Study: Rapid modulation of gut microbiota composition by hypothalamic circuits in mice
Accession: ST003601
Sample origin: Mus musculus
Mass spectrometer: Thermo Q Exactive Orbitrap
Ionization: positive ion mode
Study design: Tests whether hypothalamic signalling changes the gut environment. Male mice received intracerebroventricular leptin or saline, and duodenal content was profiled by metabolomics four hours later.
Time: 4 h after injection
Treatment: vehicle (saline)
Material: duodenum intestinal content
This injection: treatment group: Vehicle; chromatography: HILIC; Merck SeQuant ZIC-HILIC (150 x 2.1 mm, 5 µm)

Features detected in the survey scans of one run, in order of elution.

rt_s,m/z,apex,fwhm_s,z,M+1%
966,861.4324,5.7e4,16,-,-
966,190.1074,5.5e4,106,-,-
966,184.1080,5.0e4,70,-,-
966,210.1124,4.9e4,38,-,-
966,389.1037,4.7e4,22,-,-
966,147.1153,3.3e4,54,-,-
969,178.0586,2.1e6,16,1,5
969,118.0791,1.5e6,13,-,-
969,157.0738,9.7e5,13,-,-
969,122.0844,8.3e5,38,-,-
969,164.0846,8.2e5,13,-,-
969,72.0809,6.4e5,57,1,7
969,311.1458,6.1e5,13,-,-
969,187.0698,4.4e5,16,-,-
969,269.1353,4.0e5,13,-,-
969,376.2955,3.8e5,176,-,-
969,333.1278,2.8e5,13,-,-
969,320.1570,2.6e5,13,-,-
969,164.0909,2.5e5,16,-,-
969,339.1428,1.4e5,16,-,-
969,400.2954,1.4e5,176,-,-
969,256.0012,1.3e5,19,-,-
969,82.0522,1.3e5,16,-,-
969,139.0503,1.2e5,29,-,-
969,194.0326,1.1e5,10,-,-
969,365.0651,9.9e4,16,-,-
969,380.3267,9.0e4,80,-,-
969,196.0968,9.0e4,122,-,-
969,333.1151,8.4e4,13,-,-
969,134.0712,6.9e4,109,-,-
969,182.0303,6.8e4,80,-,-
969,199.1077,6.8e4,48,-,-
969,138.0662,6.3e4,106,-,-
969,662.5709,5.1e4,57,-,-
969,138.0550,5.1e4,22,-,-
969,226.1547,4.6e4,41,-,-
969,172.1330,4.5e4,35,-,-
969,121.0762,4.3e4,29,-,-
969,181.0971,4.3e4,70,-,-
969,146.0965,4.2e4,48,-,-
969,426.3208,3.8e4,19,-,-
969,132.1429,3.7e4,61,-,-
969,128.1432,3.6e4,38,-,-
972,79.9898,7.6e5,26,-,-
972,141.1135,7.0e5,77,-,-
972,306.1591,4.0e5,13,-,-
972,200.0406,2.5e5,22,-,-
972,317.2181,2.4e5,13,-,-
972,409.2442,2.3e5,16,-,-
972,114.0560,1.5e5,26,-,-
972,388.2300,8.8e4,13,-,-
972,156.0230,8.7e4,13,-,-
972,121.0840,8.1e4,32,-,-
972,117.1023,6.9e4,971,-,-
972,123.0995,6.1e4,22,-,-
972,159.1128,4.9e4,189,-,-
972,388.3051,4.8e4,135,-,-
972,213.1232,3.7e4,19,-,-
972,406.2944,3.5e4,45,-,-
972,212.1393,3.3e4,48,-,-
975,74.0965,1.6e6,54,-,-
975,274.2122,2.7e5,13,-,-
975,349.1900,1.2e5,10,-,-
975,436.7634,1.0e5,13,-,-
975,114.0775,8.0e4,38,-,-
975,300.2894,5.8e4,167,-,-
975,114.0855,4.0e4,51,-,-
979,111.0554,2.0e6,13,-,-
979,62.0603,1.2e6,61,-,-
979,118.0662,4.6e5,22,-,-
979,137.0513,5.8e4,115,-,-
979,471.2918,5.6e4,16,-,-
979,186.0873,5.1e4,51,-,-
982,124.0869,3.3e5,26,-,-
982,150.0765,5.6e4,26,-,-
982,267.1714,3.6e4,58,-,-
985,347.2287,5.6e5,16,-,-
985,161.1284,3.6e5,16,-,-
985,61.0399,3.4e5,77,-,-
985,253.1292,2.7e5,16,-,-
985,278.1531,1.8e5,19,-,-
985,511.0966,1.7e5,16,-,-
985,110.0599,8.3e4,77,-,-
985,84.0663,5.6e4,19,-,-
988,489.1144,1.1e6,16,1,15
988,130.0974,2.4e5,13,-,-
988,303.2024,1.7e5,13,-,-
988,152.0220,1.5e5,115,-,-
988,358.1845,1.0e5,13,-,-
988,185.1160,5.2e4,16,-,-
991,74.0601,1.3e6,10,-,-
991,185.1272,1.3e6,13,-,-
991,118.0662,1.0e6,13,-,-
991,197.1009,6.4e5,19,-,-
991,349.2303,3.4e5,13,-,-
991,158.0924,1.4e5,16,-,-
991,130.1226,1.2e5,365,-,-
991,414.2455,9.4e4,22,-,-
991,219.0828,6.0e4,13,-,-
995,114.0998,2.3e5,19,-,-
